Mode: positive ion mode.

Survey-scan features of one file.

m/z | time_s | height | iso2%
593.150 | 279 | 4.4e1 | -
312.129 | 279 | 3.9e1 | -
566.260 | 279 | 1.9e1 | -
609.185 | 281 | 2.7e1 | -
148.058 | 281 | 2.6e1 | -
375.008 | 281 | 2.2e1 | -
280.063 | 282 | 1.2e1 | -
625.184 | 282 | 3.1e1 | -
110.017 | 283 | 1.1e1 | -
110.020 | 283 | 1.7e1 | -
182.980 | 283 | 1.2e1 | -
557.173 | 284 | 1.8e1 | -
316.053 | 284 | 1.2e1 | -
100.512 | 284 | 1.0e1 | -
141.961 | 285 | 5.5e1 | -
339.074 | 285 | 5.7e1 | -
115.969 | 286 | 1.4e1 | -
481.120 | 286 | 1.1e1 | -
139.991 | 286 | 9.5e0 | -
595.177 | 286 | 4.5e1 | -
159.967 | 287 | 1.4e1 | -
100.512 | 288 | 9.1e0 | -
184.979 | 288 | 9.1e0 | -
182.982 | 289 | 1.2e1 | -
577.160 | 289 | 2.6e1 | -
130.969 | 290 | 5.5e1 | -
854.143 | 290 | 4.3e1 | -
165.056 | 290 | 2.1e1 | -
112.960 | 290 | 1.3e1 | -
110.017 | 291 | 1.3e1 | -
1571.423 | 291 | 1.9e1 | -
796.127 | 291 | 1.8e1 | -
757.211 | 291 | 8.1e0 | -
177.056 | 292 | 4.6e1 | -
798.164 | 292 | 3.3e1 | -
812.680 | 292 | 2.0e1 | -
398.065 | 292 | 1.8e1 | -
840.135 | 292 | 1.3e1 | -
747.690 | 292 | 8.2e0 | -
495.143 | 292 | 3.7e1 | -
1542.455 | 292 | 2.8e1 | -
1594.347 | 292 | 2.8e1 | -
1263.351 | 292 | 2.7e1 | -
651.095 | 292 | 1.7e1 | -
824.642 | 292 | 1.7e1 | -
1573.417 | 292 | 1.0e1 | -
414.073 | 293 | 2.3e1 | -
1511.406 | 293 | 1.7e1 | -
1541.429 | 293 | 3.2e1 | -
827.139 | 293 | 2.4e1 | -
946.272 | 293 | 1.1e1 | -
413.578 | 294 | 1.7e1 | -
415.064 | 294 | 1.0e1 | -
509.125 | 294 | 4.5e1 | -
111.984 | 294 | 1.8e1 | -
157.999 | 294 | 1.5e1 | -
565.161 | 294 | 8.1e0 | -
463.124 | 295 | 3.1e1 | -
595.167 | 296 | 2.9e1 | -
186.959 | 297 | 2.8e1 | -
145.935 | 297 | 1.4e1 | -
567.173 | 297 | 2.8e1 | -
112.018 | 298 | 2.0e1 | -
130.967 | 299 | 5.4e1 | -
126.959 | 299 | 8.1e0 | -
672.198 | 299 | 5.0e1 | -
115.965 | 299 | 1.9e1 | -
700.185 | 299 | 1.6e1 | -
110.021 | 299 | 1.4e1 | -
141.960 | 300 | 5.2e1 | -
594.280 | 300 | 2.6e1 | -
158.006 | 300 | 2.2e1 | -
100.512 | 300 | 1.4e1 | -
638.189 | 301 | 1.8e1 | -
102.092 | 301 | 1.5e1 | -
331.081 | 302 | 2.0e1 | -
371.210 | 302 | 1.8e1 | -
110.017 | 302 | 1.7e1 | -
137.986 | 302 | 7.9e0 | -
569.323 | 303 | 2.5e1 | -
655.191 | 303 | 4.8e1 | -
111.982 | 303 | 2.4e1 | -
112.960 | 303 | 1.4e1 | -
128.953 | 304 | 5.2e1 | -
111.987 | 304 | 1.9e1 | -
130.009 | 304 | 8.1e0 | -
111.519 | 304 | 8.1e0 | -
143.961 | 305 | 9.0e0 | -
169.980 | 305 | 1.4e1 | -
139.989 | 305 | 7.4e0 | -
145.930 | 306 | 1.6e1 | -
191.143 | 308 | 2.1e1 | -
158.002 | 308 | 1.9e1 | -
744.214 | 308 | 1.0e1 | -
117.936 | 308 | 9.3e0 | -
802.241 | 309 | 4.1e1 | -
803.234 | 309 | 1.6e1 | -
110.021 | 311 | 2.4e1 | -
100.510 | 311 | 1.5e1 | -
639.200 | 311 | 3.9e1 | -
